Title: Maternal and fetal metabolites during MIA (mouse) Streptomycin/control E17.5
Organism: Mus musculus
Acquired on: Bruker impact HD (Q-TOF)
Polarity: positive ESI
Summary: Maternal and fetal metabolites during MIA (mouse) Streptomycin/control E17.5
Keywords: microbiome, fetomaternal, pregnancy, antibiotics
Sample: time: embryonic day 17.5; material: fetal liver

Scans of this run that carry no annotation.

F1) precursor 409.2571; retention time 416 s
1) 99.0801 11
2) 123.0547 11
3) 145.1017 13
4) 151.0784 9
5) 157.1236 11
6) 159.1213 7
7) 162.0194 14
8) 163.1101 10
9) 195.0849 7
10) 200.0181 9
11) 220.1758 8
12) 224.9657 13
13) 228.9843 16
14) 243.0307 8
15) 246.9356 15
16) 257.0729 9
17) 264.1449 11
18) 282.0546 7
19) 287.0858 9
20) 296.9078 8
21) 312.0803 8
22) 314.0716 15
23) 314.9606 10
24) 319.0191 15
25) 322.2100 12
26) 326.1039 12
27) 329.2925 8
28) 331.1731 10
29) 336.0557 12
30) 355.0848 11
31) 387.8709 8
32) 389.1798 8
33) 405.1771 9
34) 407.2508 9
35) 407.3052 19
36) 409.2609 100

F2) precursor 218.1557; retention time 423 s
1) 105.0344 9
2) 118.0750 8
3) 120.0408 16
4) 131.0022 14
5) 146.0979 8
6) 149.0183 5
7) 156.0797 9
8) 163.0253 7
9) 167.0276 13
10) 173.1294 9
11) 177.0051 12
12) 181.1577 7
13) 186.0885 11
14) 193.9885 5
15) 196.9999 13
16) 200.1466 21
17) 201.1402 8
18) 205.1237 7
19) 211.0477 7
20) 214.0987 4
21) 218.1572 100

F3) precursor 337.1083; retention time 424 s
1) 90.9758 8
2) 107.0497 5
3) 115.0346 14
4) 150.0893 7
5) 152.0649 10
6) 162.0849 11
7) 165.0897 8
8) 169.0164 7
9) 170.9692 13
10) 173.0011 9
11) 178.1560 9
12) 181.1009 9
13) 185.0992 6
14) 187.1432 5
15) 192.0876 9
16) 199.0375 7
17) 211.0681 10
18) 219.9880 5
19) 226.8661 9
20) 245.1053 10
21) 246.9849 5
22) 299.1949 7
23) 306.0941 5
24) 319.2810 7
25) 335.1479 5
26) 335.2167 12
27) 335.3085 7
28) 337.1060 100

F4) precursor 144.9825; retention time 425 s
1) 103.9550 9
2) 117.9506 10
3) 119.0174 17
4) 120.9820 19
5) 121.9654 90
6) 122.0186 19
7) 123.9654 18
8) 127.0416 12
9) 131.9615 8
10) 144.9808 100

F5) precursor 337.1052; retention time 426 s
1) 151.0079 8
2) 173.0714 7
3) 192.9896 6
4) 201.0870 7
5) 205.0766 4
6) 212.1555 6
7) 213.9772 6
8) 239.0395 5
9) 245.0007 7
10) 249.0178 6
11) 250.0294 7
12) 260.1703 8
13) 263.9738 9
14) 274.2312 8
15) 276.0155 6
16) 276.9583 5
17) 299.1295 5
18) 311.0852 6
19) 320.2196 6
20) 322.9332 6
21) 335.1049 7
22) 335.1500 12
23) 335.2191 26
24) 337.1063 100

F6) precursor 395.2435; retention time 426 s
1) 83.0497 8
2) 114.0117 4
3) 133.0839 4
4) 139.0446 3
5) 145.1024 8
6) 153.0799 3
7) 161.0956 4
8) 163.0979 7
9) 173.0113 4
10) 177.1183 5
11) 179.1043 4
12) 187.0733 5
13) 188.0883 5
14) 194.0860 5
15) 201.1299 3
16) 203.1099 19
17) 216.0246 7
18) 219.1010 7
19) 220.1741 5
20) 224.0204 5
21) 249.0082 5
22) 259.1705 100
23) 260.1736 18
24) 261.1744 4
25) 292.0470 6
26) 295.0067 3
27) 306.1467 4
28) 307.9288 6
29) 333.0363 4
30) 336.9299 5
31) 338.0726 8
32) 375.1981 5
33) 384.6559 3
34) 386.3472 5
35) 393.2174 4
36) 393.2761 4

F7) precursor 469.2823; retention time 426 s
1) 94.0719 7
2) 101.0619 8
3) 107.0396 11
4) 112.0501 9
5) 142.0280 6
6) 143.0081 8
7) 154.9358 8
8) 163.1116 25
9) 164.1111 12
10) 173.0808 31
11) 184.9425 7
12) 191.0933 21
13) 191.1881 9
14) 192.0889 7
15) 205.1265 10
16) 219.1761 49
17) 220.1761 7
18) 224.0441 8
19) 252.0410 7
20) 267.1246 32
21) 287.1317 8
22) 307.0957 9
23) 323.1934 34
24) 325.8555 8
25) 336.1477 8
26) 339.1401 46
27) 354.9563 8
28) 357.1638 20
29) 363.0388 7
30) 390.9903 7
31) 395.2087 100
32) 396.1991 13
33) 407.2137 7
34) 426.6593 8
35) 451.7144 7
36) 466.2947 8

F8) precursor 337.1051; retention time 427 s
1) 130.9977 4
2) 136.0611 8
3) 142.0174 10
4) 148.9720 9
5) 169.9199 7
6) 171.1162 11
7) 183.0939 6
8) 197.9998 5
9) 217.1571 8
10) 227.0310 7
11) 233.0469 10
12) 239.0415 8
13) 240.0246 11
14) 243.0908 5
15) 253.9849 11
16) 275.9167 16
17) 281.0729 9
18) 289.1014 6
19) 297.0981 7
20) 315.0129 5
21) 335.2164 22
22) 337.1087 100

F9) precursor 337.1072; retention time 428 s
1) 135.0079 7
2) 145.1031 7
3) 152.0767 9
4) 161.9934 4
5) 179.1051 4
6) 191.9690 6
7) 206.9785 4
8) 221.0365 5
9) 227.1035 7
10) 245.1603 4
11) 245.1862 12
12) 250.0636 5
13) 254.1836 5
14) 259.1782 6
15) 263.0200 10
16) 266.0166 4
17) 272.9681 4
18) 277.1832 3
19) 278.0265 6
20) 285.0729 5
21) 312.0019 5
22) 316.0417 6
23) 335.2146 7
24) 337.1093 100

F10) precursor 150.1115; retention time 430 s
1) 105.0310 10
2) 112.0259 14
3) 121.0284 11
4) 128.0034 9
5) 134.0567 9
6) 150.1116 100

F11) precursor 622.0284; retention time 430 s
1) 85.0267 3
2) 117.0744 2
3) 178.0741 2
4) 246.9764 3
5) 264.2727 3
6) 266.2869 2
7) 267.9458 2
8) 276.2721 3
9) 282.2812 7
10) 289.9417 7
11) 290.9258 4
12) 332.9419 2
13) 337.2212 3
14) 396.3033 4
15) 402.4532 3
16) 407.2491 2
17) 408.2213 2
18) 408.3188 6
19) 414.3160 3
20) 426.3211 13
21) 427.3409 3
22) 444.3331 9
23) 455.9551 3
24) 455.9901 4
25) 477.9852 5
26) 541.0124 4
27) 551.5845 3
28) 558.3574 4
29) 570.3599 2
30) 571.3644 3
31) 588.3787 4
32) 606.3795 11
33) 607.3769 5
34) 619.3952 7
35) 620.3967 5
36) 622.0291 100

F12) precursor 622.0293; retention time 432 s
1) 125.9899 3
2) 154.9384 3
3) 185.9901 3
4) 223.1416 3
5) 245.9364 3
6) 248.1043 2
7) 252.2659 2
8) 266.2873 3
9) 269.9364 4
10) 276.2734 3
11) 282.2798 5
12) 287.9525 4
13) 288.2621 3
14) 307.0902 2
15) 324.2910 5
16) 325.3015 3
17) 333.9535 2
18) 360.7071 2
19) 365.2659 3
20) 371.9709 3
21) 393.9683 4
22) 411.9901 3
23) 426.3246 12
24) 427.3216 5
25) 444.3338 8
26) 477.9874 3
27) 540.0066 9
28) 541.0020 4
29) 558.3739 3
30) 559.0147 2
31) 568.0593 3
32) 588.3677 5
33) 589.3649 3
34) 606.3819 9
35) 619.3872 8
36) 622.0273 100

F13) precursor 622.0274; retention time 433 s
1) 239.0156 2
2) 244.9254 3
3) 245.9422 2
4) 247.9168 3
5) 264.2678 3
6) 266.9272 2
7) 269.9319 2
8) 289.9493 6
9) 294.2804 3
10) 298.9512 2
11) 316.7401 3
12) 331.9518 4
13) 349.9637 2
14) 351.9673 3
15) 352.9484 3
16) 375.4242 3
17) 393.9653 5
18) 408.3112 4
19) 414.9682 2
20) 426.3213 8
21) 427.3172 4
22) 437.1996 5
23) 444.3373 2
24) 447.0507 2
25) 455.9838 2
26) 457.9868 3
27) 461.1447 3
28) 477.9975 6
29) 539.9880 3
30) 540.0211 4
31) 558.0258 3
32) 558.3734 3
33) 588.3746 6
34) 606.3793 7
35) 619.4068 11
36) 622.0295 100

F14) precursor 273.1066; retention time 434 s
1) 82.9763 7
2) 107.0837 18
3) 110.9717 12
4) 112.0289 11
5) 117.0191 8
6) 119.0851 42
7) 120.0263 14
8) 120.0884 23
9) 126.0254 27
10) 133.0660 16
11) 135.0780 22
12) 139.0320 9
13) 149.0147 12
14) 149.0341 11
15) 150.0099 9
16) 156.0427 14
17) 161.0956 14
18) 167.0108 10
19) 169.0542 24
20) 178.0560 23
21) 206.0251 14
22) 206.0685 35
23) 206.8133 8
24) 208.1725 8
25) 209.0342 8
26) 221.0324 15
27) 225.0253 8
28) 227.0630 10
29) 227.0820 15
30) 229.0860 7
31) 236.0877 40
32) 237.0310 7
33) 245.0886 41
34) 254.0987 28
35) 264.9848 8
36) 273.1054 100

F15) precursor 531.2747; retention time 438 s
1) 107.0866 2
2) 111.0411 3
3) 116.0708 3
4) 118.0833 8
5) 119.0849 100
6) 120.0887 7
7) 129.0529 3
8) 133.0642 9
9) 134.0681 4
10) 135.0804 6
11) 177.0927 2
12) 243.1033 2
13) 263.1287 12
14) 264.1338 4
15) 295.1239 2
16) 307.1176 3
17) 397.1953 5
18) 411.1769 3
19) 415.2220 3
20) 437.1961 14
21) 438.2001 6
22) 531.2753 27

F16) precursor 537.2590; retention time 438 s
1) 105.0663 2
2) 107.0823 2
3) 119.0854 88
4) 120.0878 5
5) 123.0549 100
6) 124.0566 5
7) 128.0691 2
8) 129.0542 3
9) 133.0705 3
10) 135.0793 29
11) 136.0866 6
12) 147.0673 4
13) 175.0468 3
14) 184.0745 6
15) 273.1002 2
16) 281.1396 16
17) 369.8179 2
18) 408.1709 3
19) 415.2124 71
20) 416.1436 3
21) 416.2164 10
22) 417.2221 6
23) 434.7128 2
24) 435.7001 2
25) 537.2572 2

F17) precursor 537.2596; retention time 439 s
1) 83.0495 2
2) 99.0463 3
3) 107.0846 3
4) 119.0854 100
5) 120.0889 4
6) 123.0547 77
7) 124.0617 4
8) 124.0888 3
9) 124.9994 3
10) 127.0356 4
11) 129.0580 6
12) 135.0791 19
13) 136.0849 2
14) 147.0682 4
15) 171.1116 3
16) 184.0730 12
17) 187.0265 2
18) 208.8603 4
19) 268.1231 3
20) 281.1410 13
21) 282.1341 4
22) 337.1044 3
23) 342.9137 3
24) 407.0537 3
25) 415.0005 4
26) 415.1217 3
27) 415.2120 73
28) 416.2203 16
29) 422.9294 4
30) 432.7699 3
31) 443.1656 3
32) 445.0872 3
33) 450.0845 3
34) 454.1907 3
35) 480.5110 3
36) 493.0392 3

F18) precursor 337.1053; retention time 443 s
1) 159.1043 7
2) 165.0054 7
3) 169.0291 9
4) 171.0177 7
5) 173.0085 12
6) 189.0105 7
7) 205.1636 9
8) 219.1394 22
9) 242.9957 12
10) 246.1952 9
11) 251.0360 10
12) 263.9914 9
13) 267.0256 7
14) 269.9514 8
15) 285.0182 8
16) 306.1212 10
17) 319.1978 6
18) 335.1859 12
19) 335.2216 37
20) 337.1047 100

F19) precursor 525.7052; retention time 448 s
1) 86.0606 11
2) 127.0413 11
3) 154.9423 14
4) 159.1120 10
5) 210.9663 9
6) 248.0142 10
7) 255.9514 9
8) 275.1084 11
9) 275.9914 10
10) 278.0905 10
11) 285.8392 12
12) 295.0070 16
13) 295.1217 10
14) 312.0230 12
15) 333.1703 11
16) 362.1883 10
17) 380.0395 12
18) 415.0332 22
19) 422.1528 11
20) 422.9978 10
21) 444.1650 11
22) 444.6833 12
23) 445.1810 13
24) 446.1576 9
25) 453.1462 9
26) 453.5569 9
27) 461.6667 9
28) 465.2905 9
29) 493.3048 13
30) 503.1978 27
31) 504.5141 9
32) 508.1913 10
33) 516.7085 29
34) 517.2025 18
35) 521.1998 20
36) 525.7013 100

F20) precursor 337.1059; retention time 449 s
1) 95.8571 10
2) 125.0004 8
3) 127.0404 7
4) 137.0940 5
5) 149.0054 7
6) 154.8916 6
7) 157.0990 5
8) 170.9966 7
9) 201.9791 5
10) 211.1354 10
11) 215.1291 6
12) 223.9749 7
13) 243.1920 7
14) 247.9971 10
15) 251.0552 7
16) 260.1027 7
17) 264.0174 6
18) 266.9342 8
19) 273.2179 5
20) 292.9933 3
21) 313.9732 5
22) 318.1827 5
23) 334.1769 8
24) 335.2217 66
25) 335.2711 5
26) 335.3308 5
27) 337.1067 100

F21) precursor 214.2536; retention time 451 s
1) 84.9600 11
2) 94.9920 3
3) 125.9863 3
4) 143.9963 8
5) 149.9419 2
6) 151.0248 2
7) 153.0233 3
8) 157.0128 2
9) 159.0417 2
10) 162.0074 2
11) 170.0175 2
12) 172.1170 3
13) 185.9944 2
14) 202.0131 3
15) 202.1025 2
16) 211.0186 2
17) 214.2551 100

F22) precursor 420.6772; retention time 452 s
1) 97.0275 7
2) 116.9205 7
3) 119.0823 7
4) 134.0583 8
5) 145.0975 8
6) 153.0191 7
7) 154.9444 9
8) 170.0111 7
9) 188.0949 9
10) 195.9667 8
11) 223.0633 7
12) 232.9764 9
13) 239.9952 11
14) 246.9935 7
15) 258.0047 15
16) 262.0603 7
17) 266.0157 8
18) 277.0045 8
19) 280.0991 8
20) 296.0435 7
21) 310.1795 8
22) 322.0536 7
23) 337.0857 10
24) 337.2133 9
25) 338.1972 7
26) 338.2304 14
27) 341.0508 7
28) 350.4092 8
29) 352.1701 6
30) 386.1666 7
31) 387.6743 11
32) 402.3446 7
33) 403.1795 9
34) 411.6690 10
35) 412.1678 13
36) 420.6784 100

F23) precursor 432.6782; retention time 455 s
1) 87.0475 5
2) 91.0525 8
3) 97.0693 6
4) 103.9136 7
5) 104.0714 8
6) 119.0847 39
7) 120.0696 5
8) 120.0893 7
9) 133.0669 7
10) 135.0821 15
11) 136.9218 5
12) 185.1364 7
13) 190.9616 8
14) 192.9590 10
15) 210.9480 5
16) 239.9920 14
17) 258.0067 5
18) 263.1332 5
19) 275.9946 7
20) 281.1412 14
21) 284.0227 5
22) 295.1110 6
23) 310.0196 5
24) 340.6615 5
25) 343.1970 8
26) 351.0383 6
27) 353.1455 5
28) 368.1474 7
29) 386.1710 7
30) 414.6631 13
31) 415.2105 26
32) 416.2281 9
33) 419.1093 8
34) 423.6739 22
35) 424.6820 7
36) 432.6812 100

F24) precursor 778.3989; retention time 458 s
1) 140.0688 3
2) 152.0699 3
3) 154.0228 3
4) 184.0737 4
5) 188.0933 4
6) 220.0393 18
7) 239.2405 3
8) 250.0456 5
9) 286.0693 2
10) 312.2577 2
11) 313.2737 100
12) 314.2765 15
13) 315.2719 3
14) 350.1416 2
15) 368.1555 2
16) 437.1937 3
17) 466.1228 3
18) 532.3084 16
19) 533.2980 4
20) 562.3115 4
21) 742.3863 4
22) 743.3636 3
23) 745.8202 2
24) 760.3978 6
25) 761.3944 3
26) 778.3970 43

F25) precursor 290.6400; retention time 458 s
1) 93.0348 54
2) 104.1090 74
3) 107.0672 81
4) 112.9929 41
5) 114.9634 44
6) 131.0035 31
7) 135.0809 100
8) 136.9326 26
9) 154.0112 72
10) 156.9709 30
11) 162.9435 44
12) 165.0573 39
13) 167.0521 61
14) 167.1443 24
15) 169.0510 80
16) 172.9279 31
17) 173.0123 44
18) 174.9823 41
19) 180.9548 65
20) 184.0729 56
21) 185.0109 41
22) 185.0749 39
23) 218.8692 28
24) 236.0991 35
25) 240.0999 31
26) 245.1931 31
27) 246.9911 59
28) 249.0856 37
29) 253.1479 50
30) 254.9571 54
31) 261.0248 81
32) 265.9847 31
33) 273.1990 37
34) 273.9945 41
35) 275.1648 30
36) 276.2418 44

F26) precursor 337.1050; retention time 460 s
1) 81.0652 8
2) 151.0083 6
3) 161.1330 7
4) 184.0060 8
5) 193.8636 7
6) 202.9430 6
7) 225.0570 7
8) 261.1827 9
9) 276.1383 8
10) 291.1740 9
11) 321.1536 8
12) 335.2214 10
13) 335.2662 7
14) 337.1076 100

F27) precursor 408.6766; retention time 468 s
1) 81.0661 6
2) 86.0561 7
3) 140.0676 5
4) 154.9410 7
5) 171.0758 5
6) 178.9802 5
7) 184.0686 5
8) 190.9731 8
9) 192.9538 7
10) 206.1056 6
11) 210.9724 5
12) 212.0088 5
13) 228.9800 17
14) 231.9990 7
15) 239.9887 14
16) 246.9892 10
17) 263.9731 6
18) 268.0284 6
19) 313.2739 27
20) 314.0341 12
21) 330.1385 8
22) 337.1504 8
23) 359.0529 7
24) 365.0001 5
25) 367.2816 8
26) 368.0446 5
27) 370.6594 8
28) 378.6535 7
29) 386.9505 6
30) 390.6654 5
31) 391.2528 7
32) 398.2047 5
33) 399.6676 31
34) 400.1777 10
35) 400.6840 7
36) 408.6756 100

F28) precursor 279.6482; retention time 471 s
1) 104.1084 30
2) 125.0013 30
3) 134.9947 10
4) 136.9295 14
5) 139.0331 16
6) 150.0409 9
7) 154.9422 25
8) 162.9451 17
9) 167.0487 14
10) 167.0816 10
11) 181.0237 7
12) 184.0740 47
13) 185.0694 10
14) 194.9570 8
15) 210.0876 12
16) 216.9815 11
17) 221.0782 11
18) 222.1241 9
19) 224.1112 13
20) 228.9801 15
21) 233.0862 15
22) 238.1617 10
23) 240.0997 100
24) 244.0286 7
25) 251.0822 8
26) 254.9966 9
27) 258.0391 19
28) 261.0883 9
29) 270.1518 14

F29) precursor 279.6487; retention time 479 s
1) 95.0907 9
2) 104.1082 33
3) 105.1110 12
4) 112.9925 15
5) 124.9996 12
6) 131.0033 20
7) 136.9303 11
8) 139.0310 13
9) 149.0103 9
10) 154.9423 17
11) 162.9471 16
12) 163.0139 13
13) 172.9572 12
14) 180.9612 17
15) 181.0258 11
16) 184.0736 100
17) 190.9632 9
18) 198.9630 24
19) 210.9693 22
20) 216.9819 9
21) 217.9825 9
22) 224.1055 12
23) 228.9809 41
24) 240.0982 37
25) 244.0290 8
26) 246.9864 19
27) 250.1094 13
28) 254.9979 11
29) 258.0422 18
30) 266.8138 9

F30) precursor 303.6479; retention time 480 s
1) 86.0965 22
2) 98.9829 13
3) 104.1093 50
4) 105.0513 12
5) 106.1145 14
6) 112.9915 19
7) 118.9198 13
8) 124.9998 32
9) 131.9942 9
10) 136.9330 17
11) 154.9382 13
12) 162.9467 11
13) 164.1582 10
14) 172.9363 11
15) 180.9574 11
16) 181.0260 12
17) 184.0744 100
18) 198.9678 41
19) 210.9695 14
20) 216.9776 57
21) 224.1116 11
22) 228.9807 23
23) 235.1012 13
24) 237.0783 11
25) 240.0987 50
26) 255.0925 13
27) 280.1458 10
28) 301.6768 15
